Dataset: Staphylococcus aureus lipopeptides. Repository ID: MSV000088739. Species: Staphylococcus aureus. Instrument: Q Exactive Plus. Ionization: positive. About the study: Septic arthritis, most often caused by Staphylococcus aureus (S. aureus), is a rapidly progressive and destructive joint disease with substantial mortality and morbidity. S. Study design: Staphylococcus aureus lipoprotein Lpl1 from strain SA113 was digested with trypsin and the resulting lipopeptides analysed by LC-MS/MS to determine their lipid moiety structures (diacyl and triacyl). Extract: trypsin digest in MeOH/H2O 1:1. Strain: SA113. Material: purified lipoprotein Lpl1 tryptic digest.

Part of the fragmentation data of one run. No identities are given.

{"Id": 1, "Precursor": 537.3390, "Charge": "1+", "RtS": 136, "ions": [[62.9484,1],[72.0512,2],[72.0563,14],[72.0613,2],[162.8235,1],[415.9225,1],[537.3388,100]]}

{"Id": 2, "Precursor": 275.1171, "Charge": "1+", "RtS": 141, "ions": [[57.0699,65],[66.9940,66],[81.0590,77],[190.7871,97],[198.0219,76],[215.0875,100],[216.0934,71],[222.9977,73]]}

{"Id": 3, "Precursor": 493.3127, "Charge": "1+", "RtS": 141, "ions": [[54.9232,2],[72.0581,17],[72.0625,2],[77.9875,1],[151.9760,1],[155.8224,1],[336.2599,1],[493.3124,100]]}

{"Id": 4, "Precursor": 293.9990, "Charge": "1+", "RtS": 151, "ions": [[57.6376,14],[75.2630,14],[89.1327,18],[97.7524,100],[145.1216,14],[158.3548,16],[232.7212,54],[234.4170,15]]}

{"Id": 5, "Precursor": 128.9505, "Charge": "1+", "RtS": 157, "ions": [[55.9697,100]]}

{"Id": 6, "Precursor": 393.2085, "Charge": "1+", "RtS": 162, "ions": [[73.8797,1],[115.1077,2],[149.0229,3],[182.7785,2],[216.0721,2],[243.9626,1],[322.2508,2],[393.2086,100]]}

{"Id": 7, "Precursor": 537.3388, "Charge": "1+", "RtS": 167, "ions": [[89.0595,2],[121.0646,2],[122.0680,1],[239.1262,1],[253.7666,1],[333.8685,1],[537.3385,100]]}

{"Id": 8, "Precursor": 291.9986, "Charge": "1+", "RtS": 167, "ions": [[72.0286,100],[91.9660,4],[102.8755,5],[107.9498,5],[147.9901,5],[196.0107,19],[207.9120,5]]}

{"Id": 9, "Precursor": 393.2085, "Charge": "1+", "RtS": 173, "ions": [[71.9709,12],[71.9754,23],[94.9438,1],[149.0230,3],[151.1117,1],[154.1541,1],[393.2086,100]]}

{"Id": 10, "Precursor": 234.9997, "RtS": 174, "ions": [[99.9869,100],[117.9973,61],[121.9575,32],[179.1059,24],[188.9677,20],[206.9784,62],[211.9396,14]]}

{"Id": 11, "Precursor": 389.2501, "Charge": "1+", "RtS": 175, "ions": [[71.0854,11],[71.9949,100],[71.9994,42],[144.9789,7],[149.0230,78],[167.0322,7],[220.0327,5],[224.2534,5],[259.0120,6],[381.0091,5]]}

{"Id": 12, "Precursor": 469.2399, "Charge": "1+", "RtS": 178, "ions": [[59.0025,1],[71.9240,23],[71.9286,9],[180.0553,1],[221.8114,1],[469.2399,100]]}

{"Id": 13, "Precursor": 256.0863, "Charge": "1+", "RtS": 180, "ions": [[71.9273,100],[71.9318,54],[109.0656,5],[117.9591,8],[118.9609,5],[131.0857,8],[137.9670,11],[159.0800,25],[159.9357,6],[195.1361,7]]}

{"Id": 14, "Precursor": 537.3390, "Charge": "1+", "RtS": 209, "ions": [[72.0314,1],[72.0594,13],[72.0648,4],[100.1056,1],[102.9227,1],[232.8690,1],[298.1822,1],[301.1736,1],[414.8619,1],[537.3386,100]]}

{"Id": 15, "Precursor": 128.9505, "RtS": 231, "ions": [[70.9580,61],[83.0854,71],[86.0962,100]]}

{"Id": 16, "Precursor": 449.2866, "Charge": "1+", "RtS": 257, "ions": [[50.0315,1],[72.2468,2],[74.2804,2],[449.2864,100]]}

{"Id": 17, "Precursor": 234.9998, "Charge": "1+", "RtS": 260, "ions": [[57.0700,15],[58.9606,25],[87.8614,12],[99.9868,100],[117.9973,69],[121.9581,56],[153.8129,11],[179.1059,20],[206.9784,46]]}

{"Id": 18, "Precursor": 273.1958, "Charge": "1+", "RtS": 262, "ions": [[50.9664,1],[56.0238,1],[165.0466,1],[232.7502,1],[273.1954,100]]}

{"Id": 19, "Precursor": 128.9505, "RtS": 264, "ions": [[86.0960,100],[88.0823,48]]}

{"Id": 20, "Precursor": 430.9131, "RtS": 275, "ions": [[53.8227,6],[54.6217,5],[64.9775,56],[68.1124,5],[74.2808,10],[74.2850,17],[158.9638,100],[159.4047,6],[273.0145,6],[288.5255,6]]}

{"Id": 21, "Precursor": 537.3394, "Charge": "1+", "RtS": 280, "ions": [[72.0603,18],[72.0656,3],[225.0545,1],[303.2998,1],[407.2146,1],[537.3387,100]]}

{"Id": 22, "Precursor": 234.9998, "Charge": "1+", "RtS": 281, "ions": [[76.9712,15],[99.9865,100],[117.9973,73],[121.9577,57],[139.9688,16],[179.1059,26],[188.9677,21],[206.9780,16],[211.9398,48]]}

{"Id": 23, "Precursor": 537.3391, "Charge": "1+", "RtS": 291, "ions": [[211.8499,1],[240.2794,1],[375.0620,1],[403.0245,1],[504.3280,1],[508.1319,1],[537.3387,100]]}

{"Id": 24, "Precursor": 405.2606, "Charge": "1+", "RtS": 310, "ions": [[67.9740,1],[98.0951,1],[184.0840,1],[224.1245,1],[405.2601,100]]}

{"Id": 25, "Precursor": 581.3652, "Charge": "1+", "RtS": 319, "ions": [[64.5953,5],[74.2803,10],[74.5571,1],[102.7054,1],[134.3688,2],[148.8132,2],[214.5634,2],[581.3646,100]]}

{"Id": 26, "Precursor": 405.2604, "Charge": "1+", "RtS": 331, "ions": [[72.0604,17],[72.0647,3],[197.2042,1],[341.4217,1],[405.2599,100]]}

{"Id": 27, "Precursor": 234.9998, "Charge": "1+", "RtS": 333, "ions": [[93.9609,12],[99.9868,100],[117.9973,62],[121.9579,55],[179.1061,26],[188.9674,18],[206.9788,56],[215.7778,12]]}

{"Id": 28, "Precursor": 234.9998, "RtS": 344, "ions": [[58.9605,24],[88.0214,17],[91.8802,16],[99.9868,100],[117.9968,97],[121.9575,58],[136.0080,23],[179.1057,54],[206.9785,66],[211.9394,23]]}

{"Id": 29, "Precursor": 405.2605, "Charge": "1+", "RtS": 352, "ions": [[112.8869,1],[214.1065,1],[247.1458,1],[405.2599,100]]}

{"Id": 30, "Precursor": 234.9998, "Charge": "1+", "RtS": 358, "ions": [[57.0701,24],[88.0213,12],[99.9864,100],[117.9970,83],[121.9576,23],[136.0079,21],[179.1056,51],[188.9674,14],[206.9790,22]]}

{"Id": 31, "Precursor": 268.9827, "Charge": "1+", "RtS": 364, "ions": [[64.9745,5],[133.9701,26],[151.9803,100]]}

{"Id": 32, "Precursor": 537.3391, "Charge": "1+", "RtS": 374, "ions": [[56.0092,1],[67.9354,1],[256.2697,2],[366.0458,2],[414.8672,2],[430.9670,2],[537.3384,100]]}

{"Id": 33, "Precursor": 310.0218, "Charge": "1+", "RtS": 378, "ions": [[72.0647,16],[72.0690,100],[89.0033,5],[187.9789,5],[246.7186,6],[306.3490,6]]}

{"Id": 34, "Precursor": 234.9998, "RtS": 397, "ions": [[57.0700,54],[60.8973,15],[76.9708,16],[99.9865,100],[117.9971,85],[121.9576,17],[139.9686,18],[179.1061,50],[206.9780,52],[211.9400,29]]}

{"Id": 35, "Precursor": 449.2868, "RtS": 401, "ions": [[235.1335,1],[250.8999,1],[251.1488,1],[252.1504,1],[299.7995,1],[327.3537,1],[330.0945,1],[350.9123,1],[426.8895,1],[449.2863,100]]}

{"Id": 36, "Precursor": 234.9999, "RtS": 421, "ions": [[57.0701,45],[58.9606,19],[99.9867,100],[117.9973,69],[121.9575,15],[136.0080,19],[179.0703,33],[179.1064,20],[206.9784,56],[211.9409,36]]}

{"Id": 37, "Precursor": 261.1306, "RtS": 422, "ions": [[72.0663,27],[123.9546,33],[124.9558,2],[141.9653,12],[143.9609,2],[237.9465,5],[261.1302,100]]}

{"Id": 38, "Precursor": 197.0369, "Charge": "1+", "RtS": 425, "ions": [[73.0356,48],[111.9841,61],[113.9639,48],[114.9841,30],[130.9788,100],[131.9742,37],[132.9945,49],[133.9697,50],[148.9892,88],[173.0003,23]]}

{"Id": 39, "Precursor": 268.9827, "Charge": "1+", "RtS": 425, "ions": [[90.9476,20],[121.0648,17],[123.0299,17],[133.9697,100],[136.0087,20],[151.9816,22],[198.2164,19],[204.9407,22]]}

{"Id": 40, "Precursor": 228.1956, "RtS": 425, "ions": [[83.0855,4],[95.0856,15],[109.1012,5],[113.9633,5],[115.9592,26],[131.9740,9],[133.9697,100],[151.9802,43],[169.9909,8],[175.1482,4]]}

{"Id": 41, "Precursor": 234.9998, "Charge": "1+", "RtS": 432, "ions": [[57.0701,52],[58.9605,17],[99.9867,100],[117.9972,80],[121.9573,13],[179.0707,18],[179.1061,41],[188.9679,10],[206.9780,46],[211.9403,39]]}

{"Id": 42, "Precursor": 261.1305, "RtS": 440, "ions": [[123.9545,41],[124.9551,2],[126.8321,1],[141.9651,14],[143.9610,2],[237.9466,2],[261.1302,100]]}

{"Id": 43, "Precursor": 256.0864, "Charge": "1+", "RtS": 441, "ions": [[117.9594,37],[119.9571,100],[135.9697,41],[136.9709,19],[137.9672,73],[167.0695,38],[195.1374,31],[196.1407,19],[232.9546,24],[233.9504,18]]}

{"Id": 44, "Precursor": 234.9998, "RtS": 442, "ions": [[57.0701,51],[58.9607,11],[76.9709,10],[99.9867,100],[117.9972,74],[136.0080,10],[179.0703,12],[179.1065,32],[206.9784,37],[211.9395,19]]}

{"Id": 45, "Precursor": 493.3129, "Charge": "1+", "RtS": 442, "ions": [[93.8652,1],[359.2758,1],[365.3773,1],[493.3125,100]]}

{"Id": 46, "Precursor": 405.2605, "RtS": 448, "ions": [[71.0969,1],[84.1172,2],[96.0077,1],[405.2598,100]]}

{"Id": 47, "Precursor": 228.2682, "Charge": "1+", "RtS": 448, "ions": [[95.0854,2],[109.1008,1],[113.9637,1],[115.9588,8],[131.9738,4],[133.9694,38],[151.9800,17],[168.8785,1],[169.9902,2],[228.2679,100]]}

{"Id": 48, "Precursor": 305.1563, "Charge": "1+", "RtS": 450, "ions": [[55.0328,1],[77.0669,1],[217.7766,2],[305.1552,100]]}

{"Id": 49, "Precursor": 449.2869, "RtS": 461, "ions": [[63.9695,1],[72.9216,12],[204.2602,1],[215.0262,1],[350.9119,2],[449.2861,100]]}

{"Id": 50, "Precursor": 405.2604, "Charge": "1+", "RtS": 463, "ions": [[67.0284,1],[72.0358,40],[164.1636,2],[218.1355,2],[256.2112,2],[405.2599,100]]}

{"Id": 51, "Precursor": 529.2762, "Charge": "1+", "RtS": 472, "ions": [[58.9192,1],[72.0885,20],[89.0596,1],[133.0856,1],[146.0732,1],[219.1709,1],[346.0753,1],[406.8853,3],[430.6684,1],[529.2761,100]]}

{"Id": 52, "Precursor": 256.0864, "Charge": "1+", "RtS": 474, "ions": [[117.9592,72],[119.9568,65],[134.8979,46],[135.9701,100],[177.0094,50]]}

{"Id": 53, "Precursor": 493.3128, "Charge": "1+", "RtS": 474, "ions": [[143.0858,1],[278.0885,1],[394.8989,2],[493.3140,100]]}

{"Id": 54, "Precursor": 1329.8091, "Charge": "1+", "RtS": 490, "ions": [[147.8566,3],[147.8699,7],[147.9814,1],[1329.8092,100]]}

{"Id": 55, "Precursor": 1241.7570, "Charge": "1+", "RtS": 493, "ions": [[137.9624,2],[137.9744,5],[138.0740,2],[138.0859,5],[1241.7571,100]]}

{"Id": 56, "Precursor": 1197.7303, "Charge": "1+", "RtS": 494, "ions": [[133.0710,2],[133.0825,5],[1197.7306,100]]}

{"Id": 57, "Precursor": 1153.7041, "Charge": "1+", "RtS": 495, "ions": [[128.1796,2],[128.1903,5],[128.2911,2],[128.3019,5],[1153.7043,100]]}

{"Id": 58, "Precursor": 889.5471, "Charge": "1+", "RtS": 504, "ions": [[98.9429,1],[98.9502,5],[99.0612,1],[889.5472,100]]}

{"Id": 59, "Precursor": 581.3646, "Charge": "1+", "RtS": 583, "ions": [[581.1740,1],[581.2115,1],[581.3645,100],[581.5560,1]]}

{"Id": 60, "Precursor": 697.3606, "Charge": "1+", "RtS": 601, "ions": [[60.0809,100],[131.0504,2],[267.8409,2],[313.7074,2],[449.8214,2],[525.1794,3],[581.2413,12]]}

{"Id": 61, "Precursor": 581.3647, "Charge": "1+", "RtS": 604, "ions": [[72.0170,2],[581.3646,100]]}

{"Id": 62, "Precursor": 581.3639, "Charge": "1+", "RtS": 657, "ions": [[581.1746,1],[581.3639,100],[581.5157,1],[581.5557,1]]}

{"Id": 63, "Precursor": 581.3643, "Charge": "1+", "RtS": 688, "ions": [[581.1741,1],[581.2109,1],[581.3641,100],[581.5172,1],[581.5551,1]]}

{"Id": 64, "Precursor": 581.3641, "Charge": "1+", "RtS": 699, "ions": [[581.1741,1],[581.2116,1],[581.3640,100],[581.5557,1]]}

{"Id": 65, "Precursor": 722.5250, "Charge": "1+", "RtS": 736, "ions": [[60.0808,100],[61.0842,4],[439.2019,10],[440.2041,4],[495.2640,57],[496.2676,33],[551.3267,30],[552.3298,23],[607.3882,7],[608.3923,7]]}

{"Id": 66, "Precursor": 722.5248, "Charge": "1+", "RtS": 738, "ions": [[60.0809,100],[61.0842,10],[440.2054,9],[495.2641,28],[496.2677,59],[497.2710,17],[551.3269,12],[552.3301,35],[553.3334,15],[608.3927,7]]}

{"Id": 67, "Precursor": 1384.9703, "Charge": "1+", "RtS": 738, "ions": [[397.2734,7],[439.2016,6],[495.2643,83],[496.2668,7],[551.3268,100],[552.3301,11],[607.3889,63],[608.3969,6],[663.4520,13]]}

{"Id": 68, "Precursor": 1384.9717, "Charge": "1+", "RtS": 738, "ions": [[397.2722,4],[439.2019,8],[495.2639,86],[496.2678,27],[551.3265,100],[552.3302,39],[607.3887,53],[608.3921,24],[663.4511,10],[664.4539,6]]}

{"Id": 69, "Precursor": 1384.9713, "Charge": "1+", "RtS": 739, "ions": [[439.1998,11],[495.2640,100],[496.2673,66],[497.2697,15],[551.3265,99],[552.3298,87],[553.3333,20],[607.3893,49],[608.3929,51],[609.3941,14]]}

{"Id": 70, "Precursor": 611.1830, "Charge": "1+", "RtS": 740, "ions": [[73.0466,53],[91.0570,100],[167.0548,49],[239.0940,81],[285.0086,88],[286.0091,30],[299.0607,58],[300.0611,24],[355.0686,96],[356.0695,44]]}

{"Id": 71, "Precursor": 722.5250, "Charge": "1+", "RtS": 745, "ions": [[55.0289,4],[60.0808,100],[397.2733,16],[398.2763,6],[439.2016,11],[495.2639,72],[496.2670,11],[551.3265,52],[552.3278,7],[607.3900,13]]}

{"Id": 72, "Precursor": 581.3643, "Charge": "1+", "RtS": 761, "ions": [[581.1738,1],[581.2111,1],[581.3641,100],[581.5157,1],[581.5550,1]]}

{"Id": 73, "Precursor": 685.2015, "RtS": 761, "ions": [[55.0169,27],[89.0037,22],[91.0555,72],[143.0158,48],[167.0549,41],[225.0422,32],[239.0941,44],[285.0087,24],[359.0272,100],[360.0277,47]]}

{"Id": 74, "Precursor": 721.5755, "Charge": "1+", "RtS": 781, "ions": [[60.0808,17],[73.0376,5],[73.0423,4],[347.2908,4],[397.2733,100],[398.2776,9],[495.2628,13],[551.3253,10],[607.3850,3],[721.5814,8]]}

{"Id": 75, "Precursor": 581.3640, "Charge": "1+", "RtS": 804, "ions": [[581.1739,1],[581.3638,100],[581.5170,1],[581.5546,1]]}

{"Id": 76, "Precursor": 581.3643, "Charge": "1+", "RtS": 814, "ions": [[581.1743,1],[581.3640,100],[581.5167,1],[581.5550,1]]}

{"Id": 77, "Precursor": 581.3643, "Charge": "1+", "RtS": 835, "ions": [[72.1026,2],[581.3639,100]]}

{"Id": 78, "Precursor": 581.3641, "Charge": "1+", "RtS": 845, "ions": [[108.0439,1],[581.3640,100]]}

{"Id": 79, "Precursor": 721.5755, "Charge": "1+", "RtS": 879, "ions": [[60.0809,19],[232.9908,2],[347.2912,5],[397.2734,100],[398.2762,11],[495.2637,15],[551.3276,11],[721.5813,10]]}

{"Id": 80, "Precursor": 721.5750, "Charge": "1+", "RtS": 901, "ions": [[59.0605,3],[60.0808,15],[73.9308,3],[347.2912,5],[397.2731,100],[398.2782,10],[495.2629,12],[551.3278,9]]}

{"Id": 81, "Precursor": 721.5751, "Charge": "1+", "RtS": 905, "ions": [[60.0808,58],[347.2926,5],[397.2732,100],[397.3260,2],[398.2772,33],[439.2023,7],[495.2636,43],[496.2680,7],[551.3267,26],[607.3879,7]]}

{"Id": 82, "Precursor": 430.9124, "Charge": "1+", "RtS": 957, "ions": [[64.9773,42],[158.9635,100]]}

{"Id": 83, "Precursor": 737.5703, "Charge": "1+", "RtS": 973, "ions": [[74.0961,6],[81.9465,2],[81.9517,5],[82.0578,2],[82.0633,8],[232.8881,1],[413.2698,3],[485.2892,5],[486.2911,3],[737.5697,100]]}

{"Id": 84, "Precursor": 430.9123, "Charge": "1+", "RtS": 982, "ions": [[64.9773,40],[158.9635,100]]}

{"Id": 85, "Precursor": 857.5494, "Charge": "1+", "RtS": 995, "ions": [[158.1897,11],[158.9635,4],[233.8611,5],[238.9958,20],[257.0061,5],[347.2903,6],[397.2733,100],[398.2761,9],[721.5746,14]]}

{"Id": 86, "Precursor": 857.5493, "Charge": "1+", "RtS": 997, "ions": [[158.1897,7],[238.9955,26],[257.0065,9],[347.2909,5],[348.2957,2],[397.2735,100],[398.2765,42],[399.2733,5],[721.5748,10],[722.5801,12]]}

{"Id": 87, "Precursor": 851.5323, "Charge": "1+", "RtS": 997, "ions": [[178.9682,16],[196.9782,12],[327.2558,20],[381.2665,22],[395.2282,16],[413.2381,69],[431.2482,10],[435.2768,11],[485.2591,100],[757.5461,32]]}

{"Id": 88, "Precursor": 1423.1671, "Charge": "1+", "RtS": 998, "ions": [[347.2909,6],[348.2945,3],[397.2733,100],[398.2767,65],[399.2736,34],[400.2736,5],[721.5755,13],[722.5776,19],[723.5782,16],[724.5792,4]]}

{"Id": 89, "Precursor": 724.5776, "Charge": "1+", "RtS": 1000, "ions": [[60.0808,12],[347.2905,5],[348.2941,6],[397.2730,37],[398.2766,70],[399.2731,100],[400.2739,40],[496.2669,5],[497.2696,2],[724.5754,11]]}

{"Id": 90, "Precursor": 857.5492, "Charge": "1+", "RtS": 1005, "ions": [[158.1901,8],[237.0000,3],[238.9952,21],[257.0066,6],[347.2904,4],[397.2732,100],[398.2774,9],[721.5775,14],[722.5717,4]]}

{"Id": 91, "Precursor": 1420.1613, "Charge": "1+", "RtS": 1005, "ions": [[347.2910,5],[397.2733,100],[398.2767,21],[721.5750,22],[722.5779,11]]}

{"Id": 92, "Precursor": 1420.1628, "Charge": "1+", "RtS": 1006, "ions": [[347.2912,4],[397.2734,100],[398.2768,45],[399.2730,11],[721.5748,16],[722.5781,18],[723.5776,7]]}

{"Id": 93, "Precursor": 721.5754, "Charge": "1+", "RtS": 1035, "ions": [[60.0809,54],[397.2733,100],[398.2768,56],[399.2752,7],[439.2025,6],[495.2643,38],[496.2688,7],[551.3261,23],[607.3906,8],[721.5720,4]]}

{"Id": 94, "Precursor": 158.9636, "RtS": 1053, "ions": [[58.9605,75],[60.0444,11],[64.9773,100],[98.9837,10],[99.9867,12],[115.9638,20],[116.1069,5],[117.9971,10],[133.9751,14],[134.0117,4]]}

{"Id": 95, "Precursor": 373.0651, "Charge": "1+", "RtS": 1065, "ions": [[175.0003,97],[193.0113,100],[207.1592,14],[247.9665,19],[249.7258,14],[265.9779,25],[283.2612,21],[295.0863,14]]}

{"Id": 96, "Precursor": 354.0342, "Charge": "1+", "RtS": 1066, "ions": [[50.0201,38],[57.0700,99],[60.0809,46],[87.0438,81],[91.0571,100]]}

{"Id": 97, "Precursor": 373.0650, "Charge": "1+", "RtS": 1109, "ions": [[91.0569,11],[129.0980,10],[133.9745,20],[151.9849,20],[156.9904,14],[175.0008,72],[193.0114,100],[265.9775,24],[283.2612,13],[311.2307,11]]}

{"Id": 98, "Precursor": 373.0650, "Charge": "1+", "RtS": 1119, "ions": [[72.0799,100],[133.9746,5],[151.0013,5],[175.0008,38],[185.8350,5],[193.0112,30],[247.9652,8],[265.9787,10],[283.2639,6],[310.3121,5]]}

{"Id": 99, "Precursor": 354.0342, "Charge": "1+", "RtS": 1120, "ions": [[57.0701,54],[73.0466,15],[79.0569,11],[91.0571,100],[121.1433,16],[226.7813,13],[285.0083,29]]}

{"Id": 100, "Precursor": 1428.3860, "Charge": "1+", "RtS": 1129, "ions": [[167.0549,73],[225.0421,61],[239.0942,100],[240.0949,30],[285.0085,32],[299.0609,87],[300.0615,38],[355.0688,31],[359.0272,56],[360.0276,32]]}

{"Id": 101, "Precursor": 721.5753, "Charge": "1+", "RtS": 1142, "ions": [[60.0809,65],[347.2910,5],[397.2734,100],[398.2767,51],[399.2734,7],[495.2640,46],[496.2657,7],[551.3271,28],[552.3337,7],[607.3900,6]]}

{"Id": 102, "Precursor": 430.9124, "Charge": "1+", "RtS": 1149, "ions": [[64.9773,43],[73.9158,5],[158.9635,100]]}

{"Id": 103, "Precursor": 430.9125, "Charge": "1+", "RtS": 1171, "ions": [[64.9774,41],[73.9115,3],[158.9635,100]]}

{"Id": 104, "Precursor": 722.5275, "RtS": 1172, "ions": [[60.0809,36],[347.2902,4],[397.2733,100],[398.2765,32],[439.2022,5],[495.2644,27],[496.2668,4],[551.3257,17],[607.3877,4]]}

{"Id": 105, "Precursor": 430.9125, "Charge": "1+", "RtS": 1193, "ions": [[64.9774,38],[73.9105,3],[158.9635,100]]}

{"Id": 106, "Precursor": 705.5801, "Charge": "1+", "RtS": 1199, "ions": [[57.0699,1],[60.0808,2],[87.0436,2],[89.0594,1],[453.2996,2],[454.3018,1],[705.5799,100]]}

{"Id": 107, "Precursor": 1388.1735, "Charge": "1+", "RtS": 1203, "ions": [[705.5801,85],[706.5833,100],[707.5841,38],[708.5865,3]]}

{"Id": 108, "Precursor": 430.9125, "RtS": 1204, "ions": [[64.9774,44],[158.9636,100]]}

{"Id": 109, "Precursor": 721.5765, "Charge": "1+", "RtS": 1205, "ions": [[60.0808,20],[347.2904,4],[397.2735,100],[398.2756,9],[495.2641,17],[551.3268,10],[721.5703,7]]}

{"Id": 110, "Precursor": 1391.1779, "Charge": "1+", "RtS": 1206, "ions": [[705.5798,65],[706.5830,100],[707.5836,83],[708.5841,21]]}

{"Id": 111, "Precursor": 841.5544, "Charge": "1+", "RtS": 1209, "ions": [[89.0595,7],[133.0856,3],[223.0010,26],[241.0110,16],[705.5798,91],[706.5830,100],[706.7094,2],[707.5825,12]]}

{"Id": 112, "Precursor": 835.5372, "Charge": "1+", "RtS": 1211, "ions": [[234.9940,14],[253.0047,5],[469.2644,100],[470.2675,49],[471.2647,5],[487.2758,3],[741.5515,30],[742.5555,39],[743.5574,7]]}

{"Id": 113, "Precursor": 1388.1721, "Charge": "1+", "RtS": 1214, "ions": [[705.5800,87],[706.5831,100],[707.5830,36],[708.5829,3]]}

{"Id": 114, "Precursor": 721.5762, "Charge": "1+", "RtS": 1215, "ions": [[60.0809,18],[347.2903,4],[397.2733,100],[398.2755,9],[495.2635,17],[551.3281,8],[607.3898,3],[721.5768,8]]}

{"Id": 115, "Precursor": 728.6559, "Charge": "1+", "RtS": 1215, "ions": [[60.0807,100],[114.0541,79],[166.7941,79],[227.7867,79],[283.3010,85],[309.3225,88],[374.8907,83],[443.3753,82],[445.9788,94],[474.4798,96]]}

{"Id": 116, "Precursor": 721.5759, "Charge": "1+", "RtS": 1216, "ions": [[60.0808,99],[397.2735,100],[398.2765,51],[399.2780,6],[439.1994,8],[495.2637,74],[496.2689,12],[551.3265,47],[552.3298,9],[607.3884,9]]}

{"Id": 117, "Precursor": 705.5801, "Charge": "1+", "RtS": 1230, "ions": [[60.0809,2],[87.0437,2],[89.0593,1],[131.0703,1],[453.3016,3],[454.3016,1],[705.5801,100]]}

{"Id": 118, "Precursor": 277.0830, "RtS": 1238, "ions": [[57.0701,79],[94.1105,11],[99.0030,17],[139.9676,11],[154.1350,9],[165.0535,25],[221.1170,100],[224.1388,9],[233.1894,13],[235.1694,66]]}
